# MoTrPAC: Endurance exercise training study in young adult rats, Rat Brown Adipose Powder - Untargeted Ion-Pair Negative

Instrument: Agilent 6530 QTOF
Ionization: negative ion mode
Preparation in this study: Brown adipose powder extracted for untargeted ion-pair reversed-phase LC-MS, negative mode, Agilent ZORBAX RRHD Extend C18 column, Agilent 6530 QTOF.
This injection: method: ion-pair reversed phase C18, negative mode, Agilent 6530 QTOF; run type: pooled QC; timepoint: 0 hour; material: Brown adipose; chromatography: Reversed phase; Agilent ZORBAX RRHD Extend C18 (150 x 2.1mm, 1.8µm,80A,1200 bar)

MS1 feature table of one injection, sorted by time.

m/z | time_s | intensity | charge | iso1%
652.921 | 11 | 1.9e3 | - | -
632.894 | 12 | 2.2e3 | - | -
520.963 | 12 | 1.9e3 | - | -
652.909 | 12 | 1.7e3 | - | -
362.292 | 14 | 2.6e3 | - | -
435.952 | 14 | 1.9e3 | - | -
530.912 | 15 | 1.8e3 | - | -
714.938 | 17 | 1.7e3 | - | -
475.970 | 18 | 1.7e3 | - | -
492.951 | 19 | 2.8e3 | - | -
119.036 | 21 | 4.9e3 | - | -
399.324 | 22 | 1.9e3 | - | -
358.967 | 22 | 1.8e3 | - | -
698.943 | 22 | 1.7e3 | - | -
368.922 | 26 | 2.8e3 | - | -
560.963 | 26 | 2.2e3 | - | -
370.920 | 26 | 2.2e3 | - | -
458.969 | 26 | 2.0e3 | - | -
634.884 | 26 | 1.8e3 | - | -
638.970 | 27 | 2.4e3 | - | -
478.974 | 28 | 2.1e3 | - | -
734.920 | 29 | 1.8e3 | - | -
658.936 | 30 | 2.6e3 | - | -
574.951 | 34 | 3.8e3 | - | -
452.914 | 34 | 2.6e3 | - | -
694.908 | 34 | 1.7e3 | - | -
370.916 | 35 | 2.4e3 | - | -
734.906 | 35 | 1.7e3 | - | -
634.882 | 36 | 2.2e3 | - | -
368.920 | 37 | 2.8e3 | - | -
656.948 | 37 | 2.3e3 | - | -
562.976 | 38 | 2.3e3 | - | -
358.963 | 38 | 1.8e3 | - | -
638.966 | 39 | 2.9e3 | - | -
100.933 | 40 | 1.8e3 | - | -
558.962 | 41 | 2.9e3 | - | -
458.966 | 41 | 2.1e3 | - | -
438.966 | 41 | 2.1e3 | - | -
560.949 | 41 | 1.8e3 | - | -
632.957 | 41 | 1.8e3 | - | -
